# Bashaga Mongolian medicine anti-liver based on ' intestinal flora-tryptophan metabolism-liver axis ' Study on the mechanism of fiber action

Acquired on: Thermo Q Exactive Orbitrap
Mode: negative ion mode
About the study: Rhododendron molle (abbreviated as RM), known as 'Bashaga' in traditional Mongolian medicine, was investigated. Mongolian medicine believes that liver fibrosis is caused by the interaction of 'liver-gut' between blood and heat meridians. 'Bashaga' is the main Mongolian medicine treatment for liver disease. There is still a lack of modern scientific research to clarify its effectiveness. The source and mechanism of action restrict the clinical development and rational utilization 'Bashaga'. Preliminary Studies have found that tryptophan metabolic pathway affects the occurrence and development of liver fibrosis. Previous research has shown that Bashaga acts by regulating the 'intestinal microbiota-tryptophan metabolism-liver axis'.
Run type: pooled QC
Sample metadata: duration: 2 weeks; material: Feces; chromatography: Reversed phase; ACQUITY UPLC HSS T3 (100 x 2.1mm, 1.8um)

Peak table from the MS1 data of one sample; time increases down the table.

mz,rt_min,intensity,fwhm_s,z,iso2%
270.7780,12.43,6.4e4,17,-,-
236.8516,12.43,6.0e4,17,-,-
450.8803,12.43,6.0e4,45,-,-
894.7719,12.43,5.1e4,13,-,-
145.0144,12.43,4.9e4,49,-,-
193.9340,12.43,4.8e4,32,-,-
506.2044,12.43,3.0e4,13,-,-
136.0141,12.43,2.8e4,49,-,-
162.9127,12.46,5.4e5,32,1,-
159.9181,12.46,2.4e5,32,-,-
137.9656,12.46,1.8e5,32,-,-
554.8633,12.46,1.6e5,30,-,-
519.2414,12.46,1.2e5,11,-,-
163.9109,12.46,9.9e4,36,-,-
505.2991,12.46,8.1e4,21,-,-
724.8170,12.46,7.1e4,11,-,-
109.0030,12.46,6.5e4,11,-,-
809.7949,12.46,4.9e4,25,-,-
580.9701,12.50,1.8e5,8,-,-
131.0351,12.50,1.3e5,17,-,-
582.9667,12.50,1.2e5,6,-,-
576.9758,12.50,8.2e4,11,-,-
255.7908,12.50,7.1e4,13,-,-
166.9341,12.50,5.4e4,23,-,-
114.0084,12.50,5.3e4,26,-,-
578.9727,12.54,1.5e5,8,-,-
218.8243,12.54,7.8e4,13,-,-
233.9474,12.54,3.6e4,41,-,-
409.2049,12.57,2.5e5,6,-,-
115.9151,12.57,1.7e5,15,-,-
145.9176,12.57,7.1e4,19,-,-
517.2269,12.57,3.0e4,13,-,-
326.8342,12.61,1.9e5,32,-,-
417.8725,12.61,6.4e4,51,-,-
312.8842,12.61,5.2e4,17,-,-
573.8580,12.61,4.9e4,8,-,-
378.1568,12.61,4.6e4,17,-,-
399.8560,12.64,4.7e5,28,-,-
130.9278,12.64,7.4e4,26,-,-
245.0024,12.64,5.1e4,15,-,-
144.9163,12.64,5.1e4,19,-,-
527.3038,12.64,4.9e4,6,-,-
587.8275,12.68,6.6e4,13,-,-
653.7460,12.68,5.2e4,11,-,-
231.9048,12.68,5.0e4,17,-,-
261.8388,12.71,1.2e5,19,-,-
157.8999,12.71,6.8e4,17,-,-
626.7929,12.71,6.6e4,23,-,-
193.9292,12.71,3.9e4,11,-,-
569.8111,12.75,4.2e5,26,1,-
654.7886,12.75,3.4e5,19,1,-
739.7660,12.75,1.7e5,21,-,-
824.7427,12.75,1.2e5,21,-,-
909.7215,12.75,1.2e5,9,-,-
822.7000,12.75,8.9e4,21,-,-
237.8166,12.75,7.7e4,19,-,-
183.9158,12.75,7.0e4,17,-,-
493.7679,12.75,6.3e4,9,-,-
400.8562,12.75,6.1e4,17,-,-
994.6973,12.75,5.8e4,11,-,-
115.9223,12.78,3.6e5,19,-,-
115.9246,12.78,1.4e5,15,-,-
200.8854,12.78,1.4e5,15,-,-
598.9159,12.78,5.8e4,13,-,-
666.0587,12.82,2.4e5,6,1,-
253.7935,12.86,2.3e5,15,-,-
255.7907,12.86,1.4e5,13,-,-
